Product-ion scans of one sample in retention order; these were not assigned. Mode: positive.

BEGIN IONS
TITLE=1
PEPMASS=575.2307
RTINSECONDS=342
125.090 21
126.105 25
133.093 28
134.096 31
171.101 29
207.082 20
209.141 21
227.074 21
233.071 23
259.074 25
259.144 22
261.029 45
261.110 332
262.118 53
275.125 33
323.205 20
327.196 27
334.210 23
337.021 65
337.105 999
338.030 31
338.101 160
339.117 63
365.065 48
365.138 227
366.129 51
366.230 21
376.219 20
378.174 26
387.249 22
417.165 21
417.246 28
539.152 21
542.342 34
573.349 34
END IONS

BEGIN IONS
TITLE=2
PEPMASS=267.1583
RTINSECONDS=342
119.064 362
124.119 956
127.116 666
137.068 217
155.107 840
163.145 290
165.147 999
184.161 507
205.197 695
207.142 536
211.132 666
215.015 275
219.177 550
221.183 565
223.213 536
231.145 507
231.178 984
241.857 434
243.055 579
249.117 492
249.143 579
251.180 376
251.205 521
265.132 695
END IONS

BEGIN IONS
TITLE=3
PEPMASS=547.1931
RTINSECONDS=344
85.067 24
135.114 22
153.160 25
157.093 25
167.109 24
186.162 32
195.099 24
199.114 23
232.110 36
233.079 147
237.210 23
247.116 28
251.092 22
256.240 46
261.098 25
265.131 25
267.161 22
289.134 22
319.200 33
336.205 21
337.025 21
337.105 999
338.112 133
341.196 23
373.171 33
376.223 33
385.207 24
385.241 22
393.077 20
409.239 22
467.841 22
474.250 22
508.288 37
545.203 28
545.267 56
545.343 171
END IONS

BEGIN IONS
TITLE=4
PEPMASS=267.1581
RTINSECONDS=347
95.049 60
95.077 40
98.978 28
107.083 58
117.057 38
137.100 71
139.102 66
141.129 82
155.042 48
163.146 83
169.062 65
191.182 45
193.112 59
209.162 79
213.077 41
219.169 65
221.064 44
221.170 77
225.191 53
228.994 55
229.153 26
231.211 16
233.179 64
245.048 37
249.114 51
249.192 89
251.115 67
251.187 124
251.219 12
267.157 999
END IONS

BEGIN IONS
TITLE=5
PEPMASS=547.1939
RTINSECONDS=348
159.098 50
169.102 32
173.083 49
173.099 30
175.964 33
189.095 34
193.135 41
207.085 42
227.116 39
233.079 129
237.233 35
241.167 31
244.171 33
245.057 32
257.197 34
262.135 41
262.154 39
268.217 30
293.209 31
307.160 36
320.202 33
335.216 45
337.061 193
337.103 999
338.114 258
339.088 40
339.112 40
345.194 41
347.219 47
387.228 34
487.291 32
498.312 40
502.497 36
544.349 39
545.268 48
545.323 131
END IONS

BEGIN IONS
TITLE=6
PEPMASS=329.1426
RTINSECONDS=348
91.057 269
108.057 139
149.030 449
149.059 999
151.088 314
151.113 245
159.002 65
163.031 249
163.073 734
163.112 147
165.052 167
171.023 216
189.154 200
213.101 228
221.192 143
233.058 188
237.180 159
243.113 179
245.129 228
247.242 69
259.242 147
269.213 184
275.206 285
285.254 188
289.144 143
289.163 147
289.190 159
295.230 106
301.142 151
310.207 257
311.207 155
327.194 958
327.253 192
END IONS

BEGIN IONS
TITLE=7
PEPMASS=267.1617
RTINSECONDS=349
98.986 999
99.083 146
109.000 127
113.098 162
116.989 111
139.069 124
155.049 475
170.073 151
173.062 146
184.139 135
193.159 229
205.189 111
211.053 121
211.110 532
213.127 173
215.149 111
221.150 151
231.175 170
233.174 194
247.251 108
249.159 140
249.232 76
251.181 219
265.151 154
END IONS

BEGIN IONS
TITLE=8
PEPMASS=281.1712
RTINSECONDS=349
81.073 18
95.087 102
97.097 121
98.984 70
99.081 180
101.062 72
135.122 79
137.096 84
137.145 93
141.094 98
153.096 90
161.134 64
167.102 67
171.130 103
185.119 57
187.157 102
196.139 85
199.166 67
202.179 31
205.120 62
211.114 56
233.117 129
233.155 69
242.988 108
245.233 54
247.249 56
248.803 26
262.220 92
263.194 82
263.243 74
265.254 98
266.077 18
279.193 69
279.236 116
281.170 999
END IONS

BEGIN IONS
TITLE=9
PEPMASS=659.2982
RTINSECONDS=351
105.032 57
177.109 40
195.142 44
211.139 47
227.078 57
229.059 40
233.136 60
239.096 40
243.126 50
253.146 41
271.144 42
281.176 62
315.215 44
319.194 42
319.231 67
333.210 62
336.220 48
337.102 232
343.187 51
344.237 40
345.180 999
346.170 115
347.219 41
365.133 61
371.174 48
373.241 52
375.229 68
378.235 60
437.248 42
441.160 43
515.344 49
529.237 53
627.428 54
628.380 53
641.353 40
657.313 77
END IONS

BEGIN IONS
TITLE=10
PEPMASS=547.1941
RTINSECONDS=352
133.080 35
133.099 32
133.969 32
149.020 31
149.057 38
179.046 44
189.103 52
197.093 44
203.101 31
221.160 34
233.063 57
233.083 45
234.085 30
259.107 34
261.101 48
263.247 38
283.177 32
305.114 32
305.270 32
307.193 33
320.179 42
337.043 97
337.102 999
338.109 222
339.110 63
339.190 41
355.224 31
359.261 31
362.222 35
411.273 44
483.318 32
513.331 44
531.307 36
545.189 42
545.300 103
545.346 129
END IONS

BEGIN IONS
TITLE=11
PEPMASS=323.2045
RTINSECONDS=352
136.969 650
151.119 333
153.176 617
156.986 999
165.079 487
179.101 317
181.082 187
187.101 398
187.143 268
205.149 268
206.146 130
213.056 349
217.174 276
247.244 179
248.108 317
265.267 447
266.232 447
268.073 455
269.099 439
307.196 260
307.227 512
307.255 552
307.278 341
321.180 836
321.229 561
END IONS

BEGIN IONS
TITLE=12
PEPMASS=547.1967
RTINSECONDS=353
113.142 28
171.101 30
211.159 38
224.139 34
227.127 30
228.121 53
229.145 33
232.113 43
233.076 54
234.099 43
243.139 32
245.135 27
255.229 42
257.138 31
267.236 42
282.119 38
316.163 30
337.105 999
337.202 43
338.113 138
338.223 36
354.147 32
356.253 34
359.223 30
401.176 31
403.233 33
429.256 58
482.327 35
487.329 31
511.348 30
527.341 46
529.278 45
544.286 70
545.094 29
545.301 62
545.330 80
END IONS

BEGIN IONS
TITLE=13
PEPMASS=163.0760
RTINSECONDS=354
93.057 94
104.994 41
105.035 407
121.030 125
163.078 999
END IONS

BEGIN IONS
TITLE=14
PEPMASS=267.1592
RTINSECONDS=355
83.089 73
95.087 142
150.992 81
151.041 105
155.048 37
165.074 44
169.107 79
193.144 67
207.226 35
215.177 40
223.203 28
247.088 37
249.141 105
249.189 120
250.145 102
263.058 55
265.125 29
267.155 999
END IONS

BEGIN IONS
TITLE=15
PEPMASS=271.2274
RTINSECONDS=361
108.091 187
113.090 549
119.085 524
133.101 574
139.109 537
141.094 812
153.125 799
169.096 887
178.046 237
178.995 849
179.129 512
187.140 574
206.146 874
208.207 524
209.044 524
216.154 612
217.200 812
218.205 524
225.227 512
229.212 999
234.195 762
253.216 986
267.070 861
END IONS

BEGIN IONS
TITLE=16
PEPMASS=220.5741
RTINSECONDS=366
81.034 226
99.075 284
105.037 404
106.039 235
134.994 298
161.095 195
162.858 186
162.891 129
163.025 262
163.080 999
169.869 80
203.112 213
215.009 182
END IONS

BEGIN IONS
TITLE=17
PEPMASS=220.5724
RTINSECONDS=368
105.032 213
106.021 128
126.988 128
160.990 83
163.043 117
163.073 999
191.069 90
200.979 53
215.022 36
217.078 117
218.076 145
END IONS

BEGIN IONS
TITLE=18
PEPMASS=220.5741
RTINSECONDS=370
96.975 176
105.011 609
105.035 999
145.098 153
160.997 482
163.045 352
163.075 704
164.034 268
173.033 199
178.997 191
196.987 161
197.014 283
215.018 145
END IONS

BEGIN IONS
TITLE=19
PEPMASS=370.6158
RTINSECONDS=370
91.045 103
99.080 62
105.035 955
106.033 61
107.033 63
163.076 999
164.077 177
165.089 70
171.117 60
173.115 43
204.980 51
211.167 50
212.982 46
231.003 45
231.149 53
234.229 53
277.179 52
283.239 52
289.218 45
291.232 72
294.057 84
309.049 61
311.065 91
317.015 43
321.172 50
325.281 56
335.232 45
335.277 67
335.301 98
337.288 46
348.182 60
354.262 91
356.062 53
368.112 43
368.143 57
368.312 46
END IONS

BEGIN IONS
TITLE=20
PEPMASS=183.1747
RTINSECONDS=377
85.094 257
95.088 999
97.099 540
109.103 558
110.958 51
113.136 176
165.146 309
END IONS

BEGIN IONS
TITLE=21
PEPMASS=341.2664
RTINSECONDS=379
91.054 10
92.053 6
105.016 6
105.034 49
163.031 12
163.074 291
164.081 6
185.020 6
199.042 6
339.112 7
339.276 9
341.265 999
END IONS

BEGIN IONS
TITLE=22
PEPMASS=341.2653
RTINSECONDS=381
95.093 5
105.036 39
163.031 8
163.075 180
164.077 8
174.127 6
185.033 6
209.040 5
265.209 6
339.177 6
341.265 999
END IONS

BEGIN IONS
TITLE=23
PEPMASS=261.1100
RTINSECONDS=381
91.061 23
99.081 19
199.025 26
205.012 28
233.005 19
233.182 12
237.299 10
243.218 14
245.224 6
261.109 999
END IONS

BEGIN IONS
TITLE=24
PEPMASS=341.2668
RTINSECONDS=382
105.033 42
107.088 7
133.100 7
163.076 304
164.079 9
171.002 9
185.005 12
185.029 9
186.029 7
200.050 7
215.118 11
234.226 7
235.248 7
242.109 7
248.993 9
265.236 7
277.099 8
292.057 8
297.283 6
299.178 6
303.300 7
306.241 7
307.233 7
323.214 10
339.085 12
339.114 16
339.157 8
339.216 6
339.272 18
341.266 999
END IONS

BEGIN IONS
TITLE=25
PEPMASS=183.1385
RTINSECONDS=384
113.057 999
113.968 705
121.106 647
139.079 602
141.963 661
177.967 735
END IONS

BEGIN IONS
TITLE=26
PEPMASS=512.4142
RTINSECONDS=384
89.059 90
95.029 47
107.073 62
111.120 63
133.085 141
158.107 51
173.077 57
177.109 103
213.129 64
227.123 188
229.204 51
232.176 67
245.136 57
255.129 54
271.101 48
285.182 59
301.270 89
305.138 51
327.203 170
327.252 58
353.231 60
371.247 78
376.189 50
383.198 63
417.223 49
465.333 54
477.284 57
486.359 49
493.345 107
494.370 47
495.398 470
496.407 145
497.328 90
497.415 98
510.322 54
512.414 999
END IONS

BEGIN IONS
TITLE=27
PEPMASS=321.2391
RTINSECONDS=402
79.040 26
89.026 121
89.062 30
99.007 28
145.087 448
168.810 26
173.080 60
178.981 43
191.092 60
201.092 27
201.156 177
202.123 28
202.158 44
205.178 24
209.004 22
220.165 22
229.136 30
230.092 31
233.077 23
247.112 40
248.168 27
261.078 24
265.083 22
281.244 28
287.140 27
291.117 23
293.175 25
294.152 57
303.219 405
304.107 25
304.222 135
305.228 26
306.355 24
316.750 24
319.106 29
321.235 999
END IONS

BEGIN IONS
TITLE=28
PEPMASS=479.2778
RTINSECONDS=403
89.060 46
127.152 43
133.085 42
137.006 100
172.999 63
177.115 52
191.014 209
193.034 75
193.059 106
200.997 154
219.004 999
219.077 58
220.014 77
237.018 207
238.992 45
239.141 43
249.127 58
275.073 213
283.179 163
293.076 123
349.099 69
349.141 396
350.076 49
377.198 44
402.159 52
405.187 279
405.204 262
406.209 92
415.363 47
421.362 46
423.217 207
429.339 42
444.323 41
465.381 223
477.320 149
479.274 758
END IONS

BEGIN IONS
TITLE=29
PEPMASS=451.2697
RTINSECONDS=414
88.040 46
90.066 43
125.062 50
126.075 44
133.067 52
133.088 47
135.114 36
137.090 39
143.037 61
186.135 46
193.079 35
207.185 36
225.161 45
234.100 54
239.158 36
249.133 43
273.260 43
285.165 44
291.211 39
297.192 60
335.176 47
345.014 37
353.269 46
394.150 57
395.281 37
408.153 41
415.328 39
419.240 43
433.328 52
435.299 42
435.317 46
435.365 310
436.322 36
436.365 143
449.281 48
451.264 999
END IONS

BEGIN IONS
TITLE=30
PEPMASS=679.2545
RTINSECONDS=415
95.077 21
195.098 25
337.105 641
338.059 37
338.108 155
364.197 20
365.136 999
366.082 35
366.136 249
367.131 33
369.286 20
676.492 23
677.336 71
677.481 782
END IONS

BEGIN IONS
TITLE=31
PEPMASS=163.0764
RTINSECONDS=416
105.033 657
105.096 88
163.080 999
END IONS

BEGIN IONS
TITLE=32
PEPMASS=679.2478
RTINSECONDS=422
337.102 598
338.106 93
365.133 999
366.075 22
366.141 162
367.133 41
677.487 105
END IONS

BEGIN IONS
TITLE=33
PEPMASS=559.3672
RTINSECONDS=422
85.098 687
150.101 524
159.101 574
167.116 524
189.137 562
215.101 587
215.189 512
225.108 999
227.096 562
243.079 874
249.153 699
251.173 549
259.183 649
261.115 799
267.122 662
285.076 612
297.242 574
325.191 824
328.226 937
337.095 599
341.284 674
351.242 762
375.285 537
389.263 524
397.294 537
416.228 624
464.298 562
520.340 524
521.284 649
541.304 699
542.359 674
543.354 737
553.178 649
555.543 762
557.302 949
557.346 812
END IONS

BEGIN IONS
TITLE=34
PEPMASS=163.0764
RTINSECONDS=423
105.038 562
163.077 999
END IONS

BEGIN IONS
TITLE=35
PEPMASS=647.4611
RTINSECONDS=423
93.073 26
134.085 22
149.063 24
165.051 29
183.100 25
189.107 28
199.122 22
205.120 27
218.203 24
228.965 26
239.120 23
267.234 31
292.236 28
306.192 29
314.143 24
320.193 23
325.214 25
335.222 25
337.102 575
338.113 23
365.109 27
365.143 22
415.242 22
418.291 31
421.329 33
427.353 22
435.192 27
436.154 30
441.185 26
533.474 36
596.065 23
645.163 24
645.278 28
645.313 25
645.425 95
647.459 999
END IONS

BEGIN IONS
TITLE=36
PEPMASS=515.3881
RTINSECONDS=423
88.113 31
113.063 35
123.042 29
149.057 22
157.104 20
179.148 22
183.074 27
183.144 27
187.148 32
193.130 25
202.165 24
217.115 39
217.142 24
225.056 40
231.155 27
254.152 29
257.250 23
261.109 55
293.173 20
293.198 27
307.157 31
313.168 33
317.149 23
319.224 36
341.228 34
391.293 23
439.260 24
453.307 24
470.334 23
497.286 23
500.380 36
512.372 26
513.263 48
513.291 72
513.371 48
515.388 999
END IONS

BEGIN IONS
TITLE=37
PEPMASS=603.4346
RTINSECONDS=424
139.877 20
163.058 15
163.074 16
175.121 16
205.126 17
233.062 19
233.106 21
247.111 14
253.127 14
261.109 76
313.172 17
313.291 15
325.201 16
337.100 16
363.291 17
365.133 199
366.091 24
366.135 33
381.083 14
399.234 14
428.265 21
431.189 14
435.308 15
443.358 20
463.298 14
467.143 15
505.348 18
533.343 15
565.355 14
600.379 31
601.159 19
601.226 21
601.329 34
601.366 29
601.420 49
603.439 999
END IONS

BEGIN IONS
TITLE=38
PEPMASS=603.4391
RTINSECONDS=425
119.080 25
123.104 42
145.036 32
171.117 21
181.111 23
221.109 25
221.212 24
233.064 28
261.096 53
262.086 22
262.138 31
295.231 21
296.250 24
305.109 23
311.208 23
333.253 23
365.095 32
365.136 326
366.139 90
369.309 22
383.310 37
411.357 22
417.276 35
425.196 24
488.345 36
507.396 25
520.345 21
570.438 21
585.402 26
600.871 22
601.202 24
601.266 24
601.292 22
601.360 109
601.412 33
603.434 999
END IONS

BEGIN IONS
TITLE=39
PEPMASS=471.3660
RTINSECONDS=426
76.044 19
83.042 26
97.105 20
143.059 32
151.143 28
156.117 26
161.131 27
163.152 27
165.141 22
167.139 22
174.105 23
187.074 24
191.182 34
233.079 27
235.171 20
242.179 23
248.089 19
259.070 19
261.112 71
283.195 20
285.200 21
295.219 28
315.268 21
323.248 22
349.262 19
383.335 31
387.307 21
393.316 22
406.231 20
433.384 25
451.354 49
452.374 33
453.329 101
454.330 30
469.323 105
471.363 999
END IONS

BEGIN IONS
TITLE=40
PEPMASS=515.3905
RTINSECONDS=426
171.023 16
195.101 32
203.128 16
203.187 19
210.162 19
232.129 25
233.068 14
247.122 14
248.139 15
267.167 14
283.108 17
289.099 17
293.230 16
297.134 15
309.207 17
313.278 15
329.219 23
337.252 18
347.206 14
349.790 12
351.216 18
352.316 15
365.260 16
383.745 15
391.163 19
400.243 14
457.226 20
470.340 20
479.259 16
481.277 13
481.335 20
497.365 19
512.353 22
513.178 13
513.320 76
515.391 999
END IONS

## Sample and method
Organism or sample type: Homo sapiens
Mass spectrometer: maXis
Material: skin swab
Clinical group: deceased
Extract: 80% methanol
Treatment: decomposition of donor body outdoors
Method: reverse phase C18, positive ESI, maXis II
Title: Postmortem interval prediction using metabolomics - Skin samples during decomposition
